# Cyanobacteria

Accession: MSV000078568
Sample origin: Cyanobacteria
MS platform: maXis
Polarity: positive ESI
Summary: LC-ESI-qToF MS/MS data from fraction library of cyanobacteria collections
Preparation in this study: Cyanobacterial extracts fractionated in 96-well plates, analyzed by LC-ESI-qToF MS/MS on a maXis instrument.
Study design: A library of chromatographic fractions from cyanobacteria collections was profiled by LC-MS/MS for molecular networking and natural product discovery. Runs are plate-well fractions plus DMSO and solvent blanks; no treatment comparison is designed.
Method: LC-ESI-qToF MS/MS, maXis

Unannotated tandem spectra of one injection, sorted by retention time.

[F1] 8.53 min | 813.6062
{184.0727 : 90, 226.9524 : 29, 397.1419 : 34, 498.3839 : 38, 553.2186 : 100, 555.2251 : 32, 683.3563 : 50, 684.3583 : 43, 709.4961 : 32, 710.5281 : 44, 776.6049 : 34, 794.6141 : 28, 810.5988 : 44, 811.4805 : 66}

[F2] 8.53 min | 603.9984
{102.0681 : 64, 147.1028 : 63, 294.0183 : 64, 322.2398 : 88, 332.1845 : 71, 347.1902 : 73, 366.2726 : 70, 422.2620 : 73, 489.2133 : 71, 547.4391 : 70, 569.3298 : 85, 595.4094 : 89, 596.3859 : 82, 602.3865 : 100}

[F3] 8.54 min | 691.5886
{180.1224 : 64, 181.1011 : 100, 184.0748 : 82, 199.0987 : 73, 201.0943 : 75, 245.0826 : 71, 262.9276 : 77, 328.2180 : 68, 368.2670 : 65, 373.1170 : 66, 441.1171 : 66, 592.3085 : 74, 612.3937 : 66, 688.5272 : 83}

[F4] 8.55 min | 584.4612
{133.0856 : 36, 225.2648 : 36, 242.1599 : 23, 243.1506 : 43, 421.2402 : 28, 461.2596 : 24, 472.2834 : 37, 510.7956 : 26, 573.4031 : 56, 573.8978 : 28, 581.3580 : 36, 581.9030 : 100, 582.4067 : 55, 582.9117 : 38}

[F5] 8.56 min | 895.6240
{184.0748 : 100, 234.1305 : 18, 262.0699 : 18, 413.2657 : 20, 472.3509 : 18, 511.5064 : 19, 539.2798 : 26, 603.9484 : 19, 630.3782 : 20, 735.3268 : 19, 892.0388 : 30, 892.5330 : 21, 893.4961 : 19, 893.5776 : 20}

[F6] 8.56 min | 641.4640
{178.1197 : 15, 196.0417 : 18, 259.2429 : 14, 322.2468 : 17, 358.2286 : 18, 365.2069 : 15, 419.3474 : 15, 566.2429 : 16, 577.3815 : 16, 606.3906 : 100, 606.8943 : 98, 617.3966 : 26, 639.4009 : 17, 639.9050 : 20}

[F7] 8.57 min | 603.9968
{177.1093 : 23, 211.1694 : 22, 221.1860 : 27, 301.2095 : 22, 326.6984 : 28, 353.8920 : 24, 355.3121 : 23, 388.2818 : 27, 586.3035 : 23, 595.4057 : 78, 595.9020 : 61, 602.0309 : 100, 602.3737 : 55, 602.4570 : 22}

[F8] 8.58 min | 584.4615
{210.1205 : 20, 223.0632 : 11, 232.1274 : 15, 298.1791 : 11, 344.2587 : 18, 566.3445 : 16, 573.3880 : 84, 573.8917 : 45, 574.3935 : 37, 574.8917 : 23, 581.3882 : 14, 581.9009 : 95, 582.4053 : 100, 582.9102 : 37}

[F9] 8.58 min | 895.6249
{184.0737 : 100, 185.0804 : 38, 196.0780 : 43, 268.1477 : 36, 359.2576 : 36, 480.7735 : 36, 675.8846 : 36, 782.3520 : 37, 863.8469 : 36, 891.5524 : 43, 892.0543 : 55, 892.5910 : 61, 893.5220 : 41, 893.6182 : 52}

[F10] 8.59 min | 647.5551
{159.1006 : 76, 163.1518 : 80, 174.1455 : 69, 196.0612 : 97, 225.1334 : 81, 236.1260 : 100, 285.8261 : 81, 293.1318 : 71, 321.1583 : 69, 350.1141 : 74, 373.2630 : 69, 373.9014 : 71, 408.7639 : 70, 644.4996 : 70}

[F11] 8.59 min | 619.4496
{300.7332 : 12, 334.8589 : 10, 424.7147 : 10, 500.7274 : 11, 515.2394 : 10, 531.7839 : 12, 584.3827 : 100, 584.8834 : 70, 585.3802 : 17, 595.8770 : 10, 616.8893 : 11, 617.3168 : 11, 617.3592 : 19, 617.8834 : 14}

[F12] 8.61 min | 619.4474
{221.1417 : 21, 245.0825 : 22, 260.1248 : 18, 376.2444 : 18, 407.2366 : 18, 570.3651 : 18, 583.6284 : 19, 584.3819 : 94, 584.8837 : 100, 585.3776 : 23, 616.8651 : 21, 617.0408 : 19, 617.3511 : 43, 617.4401 : 31}

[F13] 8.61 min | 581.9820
{89.0699 : 63, 138.0259 : 57, 213.1199 : 52, 244.1302 : 68, 316.9718 : 56, 323.8419 : 50, 337.1495 : 50, 349.1691 : 52, 454.3498 : 55, 532.5410 : 50, 573.8918 : 84, 579.4797 : 62, 580.3617 : 75, 580.4610 : 100}

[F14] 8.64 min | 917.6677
{184.0707 : 100, 292.1006 : 39, 453.1738 : 39, 519.2071 : 61, 591.2206 : 38, 613.0440 : 42, 631.3583 : 44, 677.9665 : 42, 703.3525 : 76, 705.3743 : 42, 717.3851 : 37, 787.3994 : 57, 913.8767 : 42, 915.8799 : 47}

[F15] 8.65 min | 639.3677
{451.2111 : 35, 452.2204 : 19, 465.2245 : 51, 466.2339 : 42, 493.2583 : 37, 503.2422 : 31, 521.2512 : 36, 523.2356 : 27, 537.2490 : 18, 538.2570 : 100, 539.2662 : 29, 565.2454 : 56, 566.2485 : 28, 637.2913 : 29}

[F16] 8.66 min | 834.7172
{184.0726 : 100, 307.1815 : 26, 505.3116 : 54, 636.4423 : 27, 645.4308 : 62, 646.4421 : 39, 667.3895 : 40, 668.3743 : 28, 730.5302 : 30, 733.4910 : 47, 747.5374 : 49, 798.5980 : 27, 831.5735 : 35, 832.5824 : 34}

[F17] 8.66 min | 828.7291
{184.0731 : 100, 236.1443 : 28, 274.1656 : 30, 514.3736 : 69, 568.3861 : 48, 624.4026 : 24, 692.5009 : 30, 760.5965 : 28, 761.6134 : 24, 776.6030 : 33, 810.6014 : 25, 825.5203 : 38, 826.5269 : 51, 826.5927 : 58}

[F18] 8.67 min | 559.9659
{177.1132 : 39, 187.1462 : 34, 190.1223 : 40, 220.9306 : 37, 235.2066 : 33, 419.2050 : 34, 439.2484 : 34, 515.2847 : 36, 529.3636 : 34, 551.3760 : 59, 551.8826 : 44, 552.3800 : 33, 557.1327 : 32, 558.0043 : 100}

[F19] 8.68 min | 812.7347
{236.1511 : 29, 498.3771 : 100, 499.3780 : 28, 514.3726 : 40, 552.3851 : 22, 553.2243 : 17, 692.5101 : 74, 693.5136 : 25, 760.6053 : 55, 761.6071 : 25, 776.6019 : 36, 777.6046 : 25, 794.6108 : 46, 795.6166 : 20}

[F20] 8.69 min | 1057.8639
{187.1136 : 72, 403.3470 : 100, 420.3139 : 77, 430.1862 : 74, 522.1959 : 89, 564.8945 : 74, 624.2606 : 80, 797.3615 : 75, 797.4233 : 84, 892.5331 : 75, 927.5508 : 87, 932.5692 : 75, 1026.2427 : 87, 1053.7513 : 89}

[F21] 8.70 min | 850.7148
{184.0717 : 90, 282.1274 : 45, 307.1906 : 45, 395.2007 : 32, 482.2746 : 31, 483.2769 : 36, 491.2968 : 31, 535.3228 : 31, 628.4186 : 34, 661.4209 : 58, 675.5029 : 30, 763.5348 : 31, 847.5711 : 45, 848.5820 : 100}

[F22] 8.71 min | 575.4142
{210.1126 : 12, 283.2586 : 13, 317.1573 : 13, 395.1768 : 11, 487.2482 : 10, 494.2745 : 12, 502.2961 : 13, 540.3558 : 100, 540.8586 : 36, 540.9265 : 13, 541.3532 : 29, 567.2618 : 11, 572.4406 : 17, 572.6844 : 12}

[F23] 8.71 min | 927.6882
{270.0705 : 50, 275.1264 : 52, 327.1267 : 49, 337.1679 : 47, 429.3572 : 47, 485.2562 : 46, 500.1623 : 50, 555.2648 : 48, 603.0690 : 47, 657.3367 : 83, 673.3371 : 100, 713.4839 : 47, 924.0007 : 51, 925.6555 : 48}

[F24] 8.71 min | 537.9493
{124.0811 : 53, 131.0860 : 46, 142.0998 : 46, 224.1226 : 52, 279.8164 : 48, 377.2101 : 59, 502.8894 : 51, 529.3624 : 100, 529.8582 : 46, 530.8528 : 49, 534.3653 : 47, 535.2746 : 51, 535.3340 : 67, 535.5945 : 47}

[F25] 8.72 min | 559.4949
{147.1222 : 56, 237.0320 : 54, 254.1456 : 58, 343.6881 : 52, 345.1208 : 46, 352.9123 : 46, 372.2605 : 55, 439.2678 : 65, 463.2280 : 86, 489.9752 : 54, 537.5165 : 55, 538.0010 : 52, 545.4576 : 100, 553.2972 : 46}

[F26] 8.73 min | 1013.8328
{158.9777 : 91, 179.1597 : 78, 212.2379 : 88, 282.2883 : 90, 298.2816 : 97, 577.4537 : 84, 599.2149 : 84, 679.2719 : 81, 773.9433 : 79, 806.9252 : 86, 815.5510 : 90, 846.7043 : 86, 1002.6297 : 100, 1010.5862 : 79}

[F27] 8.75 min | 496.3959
{155.0089 : 6, 155.1055 : 6, 183.0337 : 6, 199.1204 : 11, 232.1289 : 10, 344.2569 : 6, 373.2022 : 7, 373.7088 : 10, 413.2505 : 6, 485.3334 : 6, 493.4130 : 8, 493.8512 : 11, 494.3162 : 7, 494.5659 : 100}

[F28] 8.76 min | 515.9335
{144.0779 : 32, 146.0936 : 23, 188.1035 : 20, 221.1511 : 18, 225.2533 : 19, 395.7291 : 18, 441.3477 : 21, 456.8905 : 19, 504.8688 : 26, 507.3470 : 100, 507.8539 : 24, 513.2973 : 29, 513.8593 : 23, 514.2908 : 20}

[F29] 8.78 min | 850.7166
{535.3241 : 30, 543.3287 : 15, 559.3257 : 52, 560.3254 : 21, 587.3217 : 17, 643.4163 : 30, 644.4248 : 20, 645.4336 : 19, 646.3911 : 36, 661.4283 : 100, 662.4305 : 43, 748.4966 : 31, 749.4952 : 19, 763.5316 : 19}

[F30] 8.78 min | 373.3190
{141.0678 : 68, 228.1595 : 88, 268.2625 : 69, 285.0201 : 73, 311.1864 : 100, 333.2632 : 64, 334.2374 : 59, 336.0916 : 61, 338.1997 : 71, 357.8268 : 64, 358.7948 : 71, 359.6584 : 69, 371.1606 : 78, 371.7470 : 88}

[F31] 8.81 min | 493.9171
{133.0859 : 70, 232.1321 : 48, 254.1488 : 50, 284.1468 : 46, 325.1703 : 49, 331.1700 : 62, 373.2105 : 100, 449.0091 : 52, 463.3288 : 48, 480.2635 : 45, 481.2525 : 56, 485.3371 : 60, 485.8380 : 73, 487.3128 : 54}

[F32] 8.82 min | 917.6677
{184.0730 : 97, 294.1618 : 39, 336.6566 : 41, 381.1676 : 39, 453.1633 : 38, 553.2365 : 56, 576.3928 : 38, 759.4314 : 43, 787.4049 : 100, 788.4131 : 74, 789.4204 : 55, 790.0035 : 43, 914.6064 : 52, 915.6010 : 43}

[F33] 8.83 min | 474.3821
{177.1119 : 49, 188.1030 : 37, 210.1154 : 39, 232.1322 : 33, 351.1971 : 100, 463.2582 : 35, 463.3212 : 37, 463.8244 : 61, 464.3252 : 72, 471.3598 : 67, 471.8403 : 46, 472.2759 : 46, 472.3712 : 41, 472.7680 : 35}

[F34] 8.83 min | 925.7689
{185.0802 : 10, 324.1208 : 7, 565.9695 : 8, 657.3364 : 12, 711.3901 : 7, 765.5097 : 10, 853.5369 : 8, 921.5555 : 8, 921.8918 : 10, 922.0055 : 100, 923.0097 : 40, 923.5340 : 8, 924.0133 : 18, 925.7679 : 14}

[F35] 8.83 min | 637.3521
{417.2223 : 14, 491.2421 : 34, 492.2456 : 14, 501.2330 : 14, 501.6622 : 15, 535.2282 : 18, 550.2566 : 100, 551.2581 : 29, 552.2569 : 18, 564.2288 : 16, 605.7975 : 15, 634.4958 : 14, 634.9520 : 14, 635.5125 : 20}

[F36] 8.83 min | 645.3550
{156.0407 : 20, 253.1437 : 20, 463.2825 : 20, 511.2423 : 22, 514.2321 : 29, 533.2580 : 44, 537.2254 : 100, 538.2271 : 62, 572.2339 : 25, 581.2139 : 27, 582.2175 : 24, 623.2885 : 33, 642.3925 : 29, 643.4345 : 26}

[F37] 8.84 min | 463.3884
{133.0850 : 40, 175.0997 : 36, 177.1145 : 58, 188.1038 : 99, 210.1142 : 47, 211.1258 : 41, 275.8459 : 47, 329.1841 : 37, 334.2070 : 36, 345.0943 : 38, 351.1984 : 100, 452.3368 : 35, 457.7741 : 38, 461.3247 : 36}

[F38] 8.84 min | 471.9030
{166.0907 : 22, 182.0258 : 23, 188.0998 : 22, 254.1384 : 28, 298.1624 : 30, 313.3116 : 26, 333.1856 : 26, 340.2030 : 23, 344.2558 : 25, 351.1986 : 38, 375.0638 : 23, 463.3273 : 76, 463.8243 : 100, 469.3002 : 23}

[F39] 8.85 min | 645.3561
{447.2494 : 15, 469.2307 : 16, 474.3051 : 14, 477.2136 : 13, 537.2218 : 100, 538.2287 : 37, 539.2259 : 24, 554.2187 : 15, 555.2364 : 20, 556.2395 : 15, 572.2362 : 16, 581.2175 : 28, 601.2826 : 15, 643.2280 : 13}

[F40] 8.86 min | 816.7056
{184.0719 : 25, 236.1472 : 22, 319.2219 : 16, 431.2756 : 13, 463.3300 : 14, 498.3797 : 21, 587.3865 : 16, 591.4974 : 15, 600.4091 : 15, 713.5361 : 15, 729.5269 : 100, 730.5311 : 35, 751.5291 : 19, 813.6215 : 15}

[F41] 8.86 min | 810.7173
{184.0730 : 77, 236.1490 : 39, 497.3619 : 28, 514.3710 : 95, 515.3765 : 35, 568.3840 : 42, 596.3925 : 32, 692.5095 : 30, 729.5301 : 40, 776.6063 : 100, 792.5944 : 36, 793.5997 : 50, 794.6093 : 46, 808.5793 : 77}

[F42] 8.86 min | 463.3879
{133.0877 : 55, 177.1093 : 100, 232.1290 : 57, 233.1875 : 58, 289.1491 : 59, 300.2398 : 69, 313.1956 : 85, 331.7129 : 60, 351.2840 : 59, 351.7047 : 70, 428.3431 : 56, 460.4263 : 72, 460.7949 : 63, 461.3715 : 71}

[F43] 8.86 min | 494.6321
{121.0367 : 76, 121.1044 : 89, 122.0831 : 81, 143.0500 : 87, 156.0656 : 83, 210.1124 : 83, 227.0571 : 81, 377.2020 : 76, 449.3627 : 90, 461.2379 : 87, 471.7757 : 78, 473.3156 : 100, 488.3112 : 83, 492.5517 : 76}

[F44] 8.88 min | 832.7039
{184.0741 : 59, 282.1268 : 32, 345.2410 : 41, 431.2751 : 43, 503.2961 : 66, 504.2990 : 35, 545.3442 : 33, 559.3589 : 31, 643.4179 : 89, 644.4194 : 36, 645.4243 : 45, 745.5228 : 100, 746.5237 : 54, 829.6288 : 33}

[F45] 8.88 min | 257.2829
{95.0854 : 65, 117.0896 : 37, 121.1033 : 72, 125.0982 : 35, 139.1178 : 37, 149.1320 : 35, 153.1339 : 53, 163.1506 : 100, 167.1407 : 48, 181.8274 : 37, 187.1732 : 49, 192.9116 : 32, 219.1927 : 32, 219.2113 : 48}

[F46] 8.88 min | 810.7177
{184.0718 : 52, 236.1521 : 37, 430.2868 : 27, 496.3653 : 28, 514.3718 : 100, 515.3813 : 30, 568.3842 : 29, 708.4996 : 50, 729.5172 : 32, 776.6077 : 64, 777.6036 : 32, 792.5982 : 48, 793.6047 : 41, 808.5908 : 45}

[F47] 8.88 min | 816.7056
{184.0737 : 35, 477.3178 : 16, 478.3505 : 19, 533.3419 : 29, 591.4978 : 18, 713.5274 : 18, 729.5253 : 100, 730.5289 : 50, 757.5126 : 31, 786.4699 : 17, 795.6368 : 18, 812.6262 : 36, 813.6194 : 20, 814.5687 : 16}

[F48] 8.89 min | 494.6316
{122.0809 : 82, 133.0845 : 80, 193.1494 : 100, 226.9554 : 91, 227.0931 : 100, 242.2806 : 84, 313.3083 : 80, 339.1805 : 84, 344.2597 : 95, 345.1501 : 93, 436.4111 : 84, 452.3159 : 80, 454.1926 : 96, 459.4363 : 80}

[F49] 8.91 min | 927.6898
{184.0689 : 30, 240.9102 : 22, 263.1530 : 20, 282.1372 : 20, 338.1983 : 21, 556.1782 : 22, 654.2800 : 21, 657.3517 : 24, 671.3260 : 26, 828.4477 : 24, 923.0423 : 33, 924.0172 : 26, 925.5504 : 100, 925.6347 : 74}

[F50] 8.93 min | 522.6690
{111.0406 : 87, 135.1191 : 95, 161.1146 : 77, 270.3123 : 93, 305.0443 : 77, 379.6753 : 90, 387.2617 : 88, 390.2276 : 82, 418.7606 : 95, 433.3321 : 82, 436.1907 : 88, 452.3042 : 100, 519.3574 : 100, 519.6522 : 85}

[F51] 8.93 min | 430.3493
{158.9674 : 100, 166.0912 : 37, 214.9275 : 33, 259.0826 : 37, 276.1535 : 33, 277.1033 : 32, 339.6565 : 40, 352.2878 : 34, 427.2523 : 42, 427.2855 : 37, 427.3447 : 65, 427.7869 : 33, 428.7326 : 42, 430.3531 : 52}

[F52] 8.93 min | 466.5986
{156.1128 : 46, 183.0367 : 35, 205.0781 : 38, 254.1040 : 33, 257.2474 : 34, 295.1997 : 36, 329.1953 : 76, 387.7082 : 40, 430.2858 : 100, 430.7885 : 38, 448.4309 : 48, 454.7991 : 34, 463.4455 : 35, 463.7754 : 32}

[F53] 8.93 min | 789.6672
{184.0753 : 40, 321.1750 : 30, 349.2087 : 100, 350.2145 : 92, 439.3858 : 30, 455.3871 : 40, 476.3176 : 39, 547.3358 : 32, 548.3382 : 35, 589.3787 : 48, 590.3917 : 39, 603.4079 : 32, 604.4212 : 33, 687.4574 : 29}

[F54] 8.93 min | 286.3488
{121.9073 : 42, 133.1051 : 59, 137.0993 : 68, 172.9814 : 42, 184.1259 : 55, 244.9733 : 55, 245.0293 : 42, 250.1420 : 53, 268.3040 : 53, 284.2974 : 100, 284.3376 : 74, 284.7773 : 44}

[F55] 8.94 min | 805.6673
{184.0733 : 63, 265.1176 : 36, 321.1775 : 28, 349.2088 : 100, 350.2131 : 36, 365.1959 : 22, 430.2766 : 30, 437.2303 : 24, 473.2994 : 22, 514.3732 : 65, 563.3289 : 25, 708.5025 : 64, 792.5974 : 26, 802.5439 : 28}

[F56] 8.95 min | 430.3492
{166.0467 : 42, 226.9539 : 100, 283.2718 : 45, 287.2711 : 42, 297.6734 : 42, 307.1751 : 41, 310.6899 : 46, 355.7624 : 45, 385.2285 : 42, 422.7690 : 43, 424.2390 : 68, 427.2789 : 68, 428.2332 : 45, 428.3391 : 55}

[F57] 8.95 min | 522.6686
{111.0462 : 30, 237.0931 : 32, 264.1743 : 30, 270.3148 : 100, 284.2841 : 30, 285.2007 : 32, 382.2427 : 38, 388.8573 : 30, 423.2805 : 31, 453.2349 : 30, 465.3496 : 30, 471.7759 : 30, 519.3426 : 44, 519.8572 : 40}

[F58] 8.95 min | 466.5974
{214.2747 : 26, 219.0604 : 27, 240.1052 : 27, 272.1179 : 27, 289.1628 : 29, 335.2850 : 30, 338.2098 : 28, 351.7355 : 31, 430.2909 : 100, 430.4089 : 28, 430.7950 : 55, 447.2690 : 29, 464.4457 : 26, 464.7617 : 29}

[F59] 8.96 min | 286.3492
{113.8695 : 40, 131.0904 : 35, 145.1065 : 39, 175.1499 : 35, 184.8963 : 37, 196.8058 : 37, 220.9434 : 35, 221.0499 : 32, 239.1503 : 36, 284.2894 : 56, 284.3290 : 100}

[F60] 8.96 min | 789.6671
{135.0822 : 20, 184.0702 : 29, 265.1207 : 21, 349.2076 : 54, 457.3076 : 19, 473.2984 : 20, 547.3415 : 20, 669.4466 : 46, 670.4499 : 30, 687.4533 : 100, 688.4620 : 22, 772.5531 : 22, 786.4702 : 20, 786.5555 : 20}
